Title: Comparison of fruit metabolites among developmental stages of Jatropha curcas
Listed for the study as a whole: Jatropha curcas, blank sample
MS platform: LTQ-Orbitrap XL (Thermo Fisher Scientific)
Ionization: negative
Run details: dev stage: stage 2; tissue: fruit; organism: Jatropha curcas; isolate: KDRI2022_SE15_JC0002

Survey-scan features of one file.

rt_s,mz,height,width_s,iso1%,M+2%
1256,1415.168,4.7e5,9,77,55
1256,1397.157,2.3e5,11,72,-
1256,644.060,1.3e5,27,-,-
1256,976.091,1.1e5,7,94,-
1258,742.285,4.3e5,9,37,-
1258,429.153,3.4e5,9,-,-
1258,613.145,3.2e5,9,23,55
1258,1048.064,2.2e5,16,-,-
1258,1263.669,1.3e5,7,-,-
1260,479.082,3.8e5,7,20,-
1260,1057.572,2.0e5,18,-,-
1260,442.017,1.3e5,28,-,-
1260,1182.113,1.2e5,9,137,-
1260,587.139,1.2e5,7,-,-
1261,456.014,2.7e5,32,53,-
1261,379.160,2.3e5,9,-,-
1261,645.239,1.8e5,9,-,-
1263,1066.076,8.9e5,18,115,-
1263,661.049,8.5e5,11,71,-
1263,1323.105,5.2e5,11,62,22
1263,1145.086,5.0e5,9,100,-
1263,451.022,4.8e5,30,48,-
1263,652.044,4.4e5,11,55,-
1263,476.040,1.9e5,9,-,-
1263,1141.622,1.8e5,27,127,-
1263,1136.081,1.7e5,11,129,-
1263,658.086,1.3e5,23,-,-
1263,617.114,1.1e5,18,-,-
1263,684.052,1.0e5,9,88,-
1265,593.015,2.6e5,30,55,-
1265,300.998,1.5e5,54,-,-
1265,298.983,1.2e5,34,-,-
1267,965.088,9.3e5,9,46,-
1267,166.998,3.0e5,32,-,-
1267,967.033,2.9e5,20,-,-
1267,377.181,2.7e5,9,-,-
1267,391.160,2.1e5,11,-,-
1267,1057.070,2.1e5,20,-,-
1267,495.150,1.5e5,9,42,-
1267,506.534,1.4e5,28,44,-
